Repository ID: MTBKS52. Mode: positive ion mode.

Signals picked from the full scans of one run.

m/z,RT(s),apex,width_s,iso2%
158.960,27,7.6e1,26,-
268.943,42,1.4e2,4,-
200.970,42,3.2e2,4,-
254.940,42,2.6e2,4,-
413.877,42,2.0e2,3,-
638.870,42,1.8e2,3,-
382.924,42,1.6e2,4,-
641.868,42,1.6e2,2,-
639.877,42,1.5e2,3,-
184.959,42,1.5e2,4,-
672.831,42,1.3e2,2,-
151.034,42,1.3e2,4,-
299.898,42,1.2e2,4,-
642.867,42,1.2e2,3,-
670.828,42,1.2e2,3,-
201.972,42,8.7e1,4,-
410.916,42,8.4e1,3,-
415.876,42,8.2e1,3,-
643.852,42,8.0e1,3,-
444.830,42,7.6e1,3,-
109.998,43,7.7e2,3,-
182.958,43,4.5e2,4,-
213.911,43,3.2e2,4,-
111.008,43,3.1e2,5,-
112.005,43,2.8e2,4,-
640.873,43,1.8e2,3,-
225.984,43,1.5e2,4,-
231.924,43,1.5e2,4,-
224.988,43,1.4e2,4,-
669.826,43,1.4e2,3,-
128.019,43,1.4e2,4,-
383.926,43,9.7e1,4,-
223.984,43,4.0e2,4,-
140.959,43,3.2e2,5,-
114.986,43,1.6e2,4,-
214.913,43,9.1e1,4,-
112.967,44,1.1e2,6,-
320.861,45,6.4e2,2,-
322.861,45,2.4e2,2,-
510.773,46,1.3e2,3,-
526.750,47,5.0e2,3,-
442.790,47,3.7e2,3,-
274.870,47,3.4e2,3,-
694.669,47,1.7e2,3,-
712.644,47,1.5e2,3,-
358.832,47,1.3e2,4,-
1032.511,47,1.3e2,2,-
1116.471,47,1.2e2,3,-
290.838,47,2.6e3,2,-
206.875,47,1.7e3,2,-
542.720,47,1.5e3,4,-
458.761,47,1.1e3,3,-
544.720,47,7.7e2,4,-
374.805,47,2.4e2,3,-
626.686,47,2.4e2,3,-
528.750,47,2.3e2,4,-
716.606,47,2.3e2,2,-
796.603,47,1.6e2,3,-
878.563,47,1.6e2,2,-
778.632,47,1.6e2,3,-
880.562,47,1.6e2,3,-
628.681,47,1.6e2,3,-
610.713,47,1.6e2,4,-
190.912,47,1.4e2,4,-
291.850,47,1.3e2,3,-
864.588,47,1.2e2,3,-
462.762,47,1.0e2,2,-
696.672,47,1.0e2,3,-
1030.499,47,1.0e2,3,-
1130.441,47,1.0e2,3,-
1114.475,47,9.0e1,2,-
1132.450,47,9.0e1,4,-
612.711,47,8.9e1,3,-
702.618,47,8.2e1,3,-
1122.445,47,8.1e1,2,-
376.804,47,7.7e1,3,-
966.528,47,7.6e1,3,-
292.842,48,9.6e2,4,-
460.761,48,5.8e2,3,-
208.882,48,5.7e2,3,-
124.922,48,2.4e2,4,-
546.722,48,1.8e2,4,-
964.525,48,1.4e2,3,-
802.562,48,1.1e2,3,-
1214.398,48,7.9e1,2,-
212.846,49,4.2e2,2,-
214.847,49,1.1e2,3,-
222.026,49,2.5e2,2,-
184.071,50,1.9e2,3,-
105.111,50,1.0e2,3,-
348.775,50,9.1e1,3,-
130.045,51,4.1e2,4,-
102.053,51,1.2e2,3,-
104.069,51,9.6e1,3,-
147.073,52,2.6e2,4,-
215.016,52,1.0e2,4,-
219.025,53,1.6e2,6,-
263.011,55,5.7e2,8,-
116.066,55,4.0e2,2,-
543.123,56,9.2e2,3,9
383.074,56,5.9e2,5,-
365.100,56,4.1e2,4,-
490.168,56,1.7e2,4,-
489.187,56,1.1e2,3,-
666.166,56,9.6e1,3,-
325.107,57,5.1e2,2,-
127.036,57,3.0e2,4,-
276.115,57,2.8e2,3,-
145.047,57,1.8e2,3,-
1065.300,57,1.6e2,4,-
123.054,57,1.5e2,2,-
277.104,57,1.3e2,2,-
514.123,57,8.6e1,3,-
738.138,57,1.9e2,4,-
484.106,57,1.3e2,3,-
261.036,57,1.0e2,3,-
348.066,58,5.9e2,3,-
396.030,58,1.0e2,5,-
859.113,59,7.6e1,3,-
516.999,60,8.2e1,4,-
118.084,78,1.6e2,4,-
484.112,78,9.6e1,3,-
348.064,79,6.6e2,3,-
185.004,81,1.1e2,7,-
150.056,85,1.5e2,5,-
133.031,85,9.3e1,5,-
169.010,89,2.6e2,3,-
242.988,89,1.6e2,5,-
113.021,89,9.6e1,3,-
437.966,90,3.6e2,4,-
337.085,90,2.8e2,3,-
147.025,90,7.5e1,4,-
393.977,90,4.7e2,3,-
129.015,90,3.6e2,4,-
138.999,90,3.1e2,4,-
438.975,90,2.6e2,3,-
157.011,90,1.2e2,4,-
111.007,90,1.1e2,5,-
440.973,90,1.0e2,4,-
215.013,90,9.5e1,4,-
229.149,91,7.8e1,3,-
165.052,102,2.3e2,8,-
123.042,102,2.2e2,8,-
322.080,109,2.1e2,5,-
330.060,109,9.6e1,4,-
332.127,110,1.3e2,2,-
113.033,111,8.8e1,4,-
165.050,113,3.9e2,3,-
613.150,113,3.3e2,4,-
136.072,113,2.1e2,4,-
307.575,113,1.2e2,5,-
183.083,113,8.5e1,3,-
123.043,113,8.0e1,3,-
182.076,113,5.1e2,4,-
307.074,113,3.9e2,4,-
101.021,113,1.4e2,3,-
308.081,113,1.1e2,4,-
346.052,114,1.3e2,3,-
348.065,117,3.1e2,5,-
132.098,118,4.6e2,3,-
136.061,119,2.5e2,4,-
269.105,119,2.6e2,4,-
136.058,119,2.1e2,3,-
132.096,122,5.1e2,5,-
229.152,130,8.1e1,3,-
120.074,153,6.3e2,4,-
167.089,153,1.6e2,3,-
121.083,153,1.0e2,2,-
281.144,161,7.9e1,3,-
220.114,163,3.3e2,3,-
219.045,167,9.9e1,4,-
219.047,171,1.3e2,4,-
474.170,176,2.7e2,3,-
319.134,176,8.0e1,3,-
158.960,184,1.0e2,76,-
448.186,189,3.2e2,4,-
188.065,192,5.0e2,3,-
205.093,192,2.4e2,3,-
561.232,196,1.5e2,2,-
338.084,198,2.3e2,4,-
603.123,216,8.0e1,3,-
581.133,217,4.5e3,3,-
580.133,217,1.4e2,4,-
613.122,217,1.0e2,4,-
563.131,217,9.8e1,3,-
581.133,228,4.6e3,7,-
563.129,228,1.0e2,4,-
580.133,229,1.4e2,6,-
603.121,231,9.2e1,6,-
582.143,232,1.5e3,8,5
563.136,232,1.3e2,4,-
1161.276,232,1.1e2,2,-
634.047,232,8.5e1,4,-
1145.284,233,7.9e1,2,-
565.137,233,4.6e3,3,-
566.149,233,1.5e3,3,5
587.129,233,8.4e1,3,-
665.074,235,1.1e2,4,-
611.138,236,5.9e3,3,-
612.155,236,1.9e3,3,5
449.102,236,1.7e2,3,-
610.141,236,1.6e2,3,-
643.139,236,1.4e2,2,-
664.060,236,1.4e2,4,-
633.129,236,8.6e1,4,-
595.158,240,3.6e2,3,9
355.058,240,9.7e1,5,-
337.048,241,6.7e2,6,-
338.056,241,1.4e2,5,-
245.183,244,1.3e2,2,-
565.139,244,4.0e3,3,8
587.128,244,8.5e1,3,-
727.198,245,1.3e2,3,-
340.072,246,4.1e2,4,-
730.043,246,1.1e2,3,-
437.984,246,9.6e1,4,-
340.067,246,3.8e2,4,-
449.097,247,1.3e3,3,-
567.149,250,4.9e2,5,-
618.061,250,1.1e2,4,-
565.130,250,5.5e3,2,-
566.148,250,2.1e3,4,-
547.141,250,2.2e2,4,-
587.132,250,1.4e2,3,-
1129.283,250,8.8e1,3,-
236.178,255,3.3e2,3,-
596.159,257,2.5e3,4,6
433.107,257,3.1e2,3,-
648.066,257,1.9e2,5,-
1242.217,257,1.0e2,3,-
617.136,258,1.5e2,4,-
480.214,260,5.0e2,3,-
158.958,261,1.0e2,4,-
158.960,261,1.1e2,70,-
757.185,264,3.1e3,3,-
565.145,264,1.6e2,4,-
760.185,264,9.4e1,3,-
626.169,265,2.4e3,4,-
787.194,265,2.3e3,3,-
482.229,265,3.1e2,3,-
647.147,265,1.3e2,4,-
679.083,265,1.1e2,2,-
463.121,266,1.6e2,4,-
678.080,266,1.4e2,4,-
480.214,267,3.8e2,3,-
683.135,272,6.9e2,3,-
653.121,272,9.0e1,2,-
757.192,275,8.1e1,4,-
347.161,278,8.9e1,5,-
339.066,279,1.3e2,4,-
341.132,279,1.2e2,3,-
358.138,279,9.1e1,4,-
503.183,280,4.4e2,3,8
311.124,280,1.5e2,4,-
538.219,280,1.3e2,3,-
323.128,280,1.1e2,4,-
520.190,280,9.2e1,3,-
147.045,282,8.8e1,3,-
463.118,283,2.5e2,3,-
801.212,291,4.2e3,4,12
741.190,292,2.9e3,4,11
804.209,292,1.1e2,4,-
331.076,292,3.2e2,4,-
493.127,292,3.1e2,4,-
771.196,293,7.8e3,4,9
793.184,293,1.1e2,5,-
655.179,295,1.9e2,4,-
515.146,297,1.2e2,5,-
639.181,302,7.6e2,4,10
577.143,306,3.6e2,4,-
625.166,307,1.8e2,4,-
741.190,307,2.7e2,4,-
317.025,308,9.0e1,4,-
771.204,310,2.6e2,4,14
353.082,315,1.8e2,8,-
859.177,316,2.5e2,4,18
331.075,318,9.6e1,4,-
493.115,318,3.3e3,4,-
494.125,318,1.0e3,4,-
985.243,318,4.2e2,3,19
495.135,318,2.7e2,4,-
463.116,320,1.7e2,5,-
493.126,331,2.8e2,6,-
831.218,331,2.0e2,5,17
719.205,332,2.5e2,4,-
689.197,332,3.8e2,3,-
515.141,333,1.1e2,4,-
659.187,338,8.1e1,5,-
801.216,341,1.2e2,4,-
689.198,344,3.8e2,5,-
411.033,348,3.3e2,5,9
557.157,352,1.0e2,6,-
689.199,367,8.7e1,7,-
130.965,373,7.9e1,24,-
796.248,384,9.0e1,3,-
801.213,385,9.1e1,4,-
761.218,386,4.5e2,6,13
557.159,386,2.1e2,7,-
331.076,426,2.4e2,6,-
527.152,428,1.2e2,8,-
527.146,428,1.3e2,8,-
364.129,431,1.3e2,8,-
275.196,431,3.2e2,7,-
710.360,431,7.9e1,7,-
351.209,432,3.0e2,6,-
293.207,432,2.3e2,7,-
195.134,432,1.1e2,7,-
130.966,436,7.9e1,76,-
527.151,439,9.1e1,7,-
195.136,455,1.6e2,8,-
307.084,456,8.3e1,8,-
295.224,457,2.0e2,8,-
277.213,457,1.5e2,8,-
353.225,458,3.1e2,8,-
598.314,459,7.9e1,3,-
179.140,463,1.9e2,8,-
279.088,463,8.3e1,7,-
161.130,464,1.3e2,8,-
567.309,475,9.1e1,10,-
549.301,475,2.0e2,3,8
158.960,515,1.6e2,314,-
387.175,543,4.7e2,14,-
409.159,544,2.2e2,15,-
432.234,544,1.4e2,13,-
388.179,546,1.3e2,14,-
418.219,552,2.0e2,12,-
158.960,588,1.3e2,41,-
158.959,597,1.3e2,7,-
158.962,606,1.0e2,7,-
519.324,622,8.1e1,12,-
158.960,626,1.0e2,44,-
699.347,628,1.0e2,12,-
353.267,630,8.9e1,5,-
476.273,635,1.1e2,13,-
519.320,635,1.4e2,11,-
518.318,638,4.2e2,22,-
277.213,657,1.0e2,9,-
158.963,663,7.7e1,4,-
333.240,664,1.1e2,24,-
478.288,668,1.5e2,12,-
158.962,671,8.5e1,64,-
479.292,682,8.4e1,13,-
478.288,683,2.8e2,12,-
522.303,684,1.1e2,5,-
520.332,686,7.8e2,10,-
335.255,688,9.4e1,22,-
579.274,692,7.8e1,9,-
521.341,699,9.9e1,10,-
521.334,699,9.7e1,6,-
357.258,718,1.3e2,19,-
401.285,718,1.1e2,7,-
401.281,722,1.1e2,14,-
335.271,722,8.7e1,8,-
496.335,725,1.7e2,20,-
522.345,731,8.4e1,8,-
522.350,745,8.5e1,11,-
139.986,782,7.7e1,16,-
139.988,807,8.4e1,49,-
143.961,813,7.6e1,13,-
311.255,821,1.6e2,33,-
505.248,836,8.8e1,36,-
143.961,844,8.1e1,9,-
139.987,860,1.0e2,58,-
139.989,871,8.5e1,6,-
465.260,883,7.8e1,27,-
447.246,885,7.9e1,18,-
139.987,904,2.0e2,51,-
182.961,905,9.1e1,20,-
182.963,907,1.0e2,15,-
111.520,909,1.6e2,45,-
140.994,910,9.4e1,26,-
510.496,910,8.0e1,5,-
143.959,910,1.4e2,56,-
550.521,910,8.3e1,7,-
111.014,911,8.0e2,62,-
538.529,911,8.1e1,8,-
505.247,912,1.0e2,20,-
562.532,912,7.9e1,5,-
141.982,913,1.1e2,30,-
112.517,913,9.5e1,43,-
184.984,913,1.4e2,66,-
112.014,914,4.6e2,53,-
113.015,916,9.6e1,48,-
507.265,916,1.0e2,27,-
140.993,918,8.9e1,15,-
566.563,919,7.9e1,8,-
592.569,921,7.9e1,5,-
552.550,921,9.0e1,3,-
554.559,921,7.9e1,10,-
100.507,922,2.3e2,49,-
574.531,924,7.8e1,5,-
507.273,925,7.9e1,5,-
554.552,927,8.7e1,7,-
606.593,927,8.0e1,10,-
508.483,927,7.8e1,33,-
141.982,928,8.5e1,12,-
580.568,929,8.5e1,5,-
510.498,930,9.0e1,28,-
636.627,931,8.0e1,9,-
540.540,932,9.2e1,23,-
